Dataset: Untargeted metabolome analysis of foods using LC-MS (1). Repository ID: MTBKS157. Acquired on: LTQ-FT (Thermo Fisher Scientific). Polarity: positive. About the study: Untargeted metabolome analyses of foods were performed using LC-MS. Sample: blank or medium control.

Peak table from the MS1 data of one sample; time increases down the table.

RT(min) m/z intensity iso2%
69.13 789.199 4.4e3 -
69.13 552.446 3.6e3 -
69.20 394.298 3.2e3 -
69.23 789.211 5.2e3 -
69.27 424.972 4.3e3 -
69.27 355.229 4.0e3 -
69.27 1381.070 3.8e3 -
69.30 613.835 6.8e3 -
69.33 311.221 3.5e3 -
69.36 394.625 3.3e3 -
69.36 424.978 3.0e3 -
69.39 613.862 5.4e3 -
69.39 424.986 3.1e3 -
69.39 394.631 3.0e3 -
69.39 460.402 3.0e3 -
69.43 343.266 5.1e3 -
69.43 440.267 3.6e3 -
69.46 355.230 3.9e3 -
69.49 690.601 4.7e3 -
69.53 413.233 4.3e3 -
69.56 341.250 5.4e3 -
69.56 373.240 4.8e3 -
69.56 395.222 3.2e3 -
69.56 422.256 3.0e3 -
69.60 311.221 3.5e3 -
69.63 198.185 3.4e3 -
69.67 690.562 6.7e3 -
69.67 613.836 6.7e3 -
69.67 426.288 5.4e3 -
69.67 789.209 5.1e3 -
69.67 373.240 4.8e3 -
69.67 552.454 4.6e3 -
69.67 690.547 3.9e3 -
69.67 613.825 3.9e3 -
69.70 341.250 5.1e3 -
69.70 392.287 4.5e3 -
69.77 343.266 6.0e3 -
69.93 359.261 4.2e3 -
69.96 789.239 4.8e3 -
70.00 613.853 6.6e3 -
70.00 552.474 4.0e3 -
70.00 394.628 2.9e3 -
70.03 297.242 3.0e3 -
70.06 295.227 2.9e3 -
70.09 690.593 5.7e3 -
70.09 357.245 3.7e3 -
70.12 343.266 5.8e3 -
70.12 311.221 4.2e3 -
70.18 424.977 4.4e3 -
70.18 394.619 4.3e3 -
70.18 460.389 3.4e3 -
70.18 502.243 3.0e3 -
70.22 341.250 6.2e3 -
70.28 789.225 5.6e3 -
70.28 552.468 5.0e3 -
70.28 394.623 4.2e3 -
70.28 327.271 3.9e3 -
70.28 460.393 3.5e3 -
70.28 376.287 3.2e3 -
70.28 198.185 2.9e3 -
70.28 297.242 2.9e3 -
70.31 424.978 3.5e3 -
70.34 613.839 6.4e3 -
70.38 373.240 4.5e3 -
70.38 228.195 3.9e3 -
70.41 613.818 6.5e3 -
70.41 552.439 4.5e3 -
70.41 249.206 4.2e3 -
70.41 392.287 4.2e3 -
70.41 395.222 3.7e3 -
70.41 394.604 2.9e3 -
70.47 552.447 4.3e3 -
70.47 394.610 3.0e3 -
70.47 327.271 2.9e3 -
70.50 311.221 4.2e3 -
70.50 404.282 3.2e3 -
70.53 392.264 3.2e3 -
70.56 373.240 5.0e3 -
70.56 359.261 4.1e3 -
70.56 422.293 3.0e3 -
70.59 789.222 4.4e3 -
70.66 355.230 5.8e3 -
70.66 789.207 5.5e3 -
70.66 373.240 4.8e3 -
70.66 552.449 4.5e3 -
70.66 327.271 3.5e3 -
70.66 422.256 2.9e3 -
70.69 395.222 3.6e3 -
70.69 394.612 3.6e3 -
70.72 343.266 6.2e3 -
70.72 341.250 5.6e3 -
70.72 424.966 3.8e3 -
70.75 613.821 5.8e3 -
70.78 613.862 4.2e3 -
70.81 392.287 3.8e3 -
70.81 394.298 2.9e3 -
70.85 613.812 6.2e3 -
70.85 327.271 4.4e3 -
70.85 552.431 4.2e3 -
70.85 424.952 3.3e3 -
70.88 346.258 6.8e3 -
70.88 249.206 4.2e3 -
70.91 343.266 5.9e3 -
70.91 920.734 2.9e3 -
70.94 390.267 6.2e3 -
70.94 440.267 3.8e3 -
70.97 552.459 4.7e3 -
71.00 552.472 5.3e3 -
71.00 424.980 4.8e3 -
71.00 460.394 3.5e3 -
71.00 1104.910 3.0e3 -
71.03 359.261 4.6e3 -
71.03 394.620 3.9e3 -
71.09 376.287 3.9e3 -
71.13 343.266 6.2e3 -
71.13 373.240 5.1e3 -
71.13 297.242 3.8e3 -
71.16 613.844 6.7e3 -
71.16 789.222 5.4e3 -
71.16 552.462 4.5e3 -
71.16 440.267 3.7e3 -
71.16 1104.893 3.0e3 -
71.19 789.245 4.9e3 -
71.19 327.271 4.6e3 -
71.19 552.479 4.3e3 -
71.19 394.631 3.3e3 -
71.29 690.559 6.2e3 -
71.29 360.238 3.7e3 -
71.32 422.293 3.3e3 -
71.32 313.237 3.1e3 -
71.35 613.825 6.6e3 -
71.35 789.198 5.2e3 -
71.35 552.445 4.4e3 -
71.35 424.961 3.8e3 -
71.41 392.287 4.3e3 -
71.44 311.221 4.5e3 -
71.44 327.271 3.8e3 -
71.51 394.608 3.7e3 -
71.54 413.233 4.5e3 -
71.54 613.858 4.4e3 -
71.54 313.237 3.0e3 -
71.57 297.242 3.6e3 -
71.60 613.833 6.3e3 -
71.60 341.250 6.1e3 -
71.60 327.271 4.0e3 -
71.60 394.614 3.6e3 -
71.63 360.238 3.6e3 -
71.70 311.221 4.8e3 -
71.70 378.285 3.6e3 -
71.76 343.266 6.6e3 -
71.76 297.242 3.0e3 -
71.80 422.293 3.6e3 -
71.83 341.250 5.8e3 -
71.83 373.240 5.3e3 -
71.83 413.233 4.9e3 -
71.86 394.608 3.3e3 -
71.89 690.537 6.4e3 -
71.89 789.182 4.6e3 -
71.89 552.432 4.1e3 -
71.89 613.806 3.8e3 -
71.89 325.210 3.2e3 -
71.89 362.253 3.2e3 -
71.92 394.298 3.3e3 -
71.92 360.238 2.9e3 -
71.95 271.189 4.3e3 -
71.95 357.245 4.0e3 -
71.95 198.185 3.7e3 -
71.98 392.287 4.3e3 -
71.98 297.242 3.5e3 -
72.02 327.271 4.8e3 -
72.02 424.978 3.7e3 -
72.05 271.188 5.5e3 -
72.08 410.165 4.8e3 -
72.11 343.266 6.6e3 -
72.11 424.966 3.6e3 -
72.11 385.164 2.9e3 -
72.14 811.309 6.5e3 -
72.14 790.348 4.8e3 -
72.14 359.261 4.7e3 -
72.14 394.611 3.7e3 -
72.14 920.738 3.0e3 -
72.17 373.240 5.4e3 -
72.17 750.442 4.2e3 -
72.20 425.136 6.2e3 -
72.20 1381.051 4.4e3 -
72.20 552.438 3.6e3 -
72.23 271.188 3.7e3 -
72.26 355.230 3.9e3 -
72.26 424.973 3.7e3 -
72.32 311.221 4.7e3 -
72.32 552.466 4.7e3 -
72.35 343.266 6.6e3 -
72.35 413.233 4.0e3 -
72.35 360.238 3.3e3 -
72.41 613.818 6.8e3 -
72.41 327.271 5.1e3 -
72.47 394.609 3.9e3 -
72.47 422.293 3.1e3 -
72.52 440.267 4.0e3 -
72.52 394.613 3.1e3 -
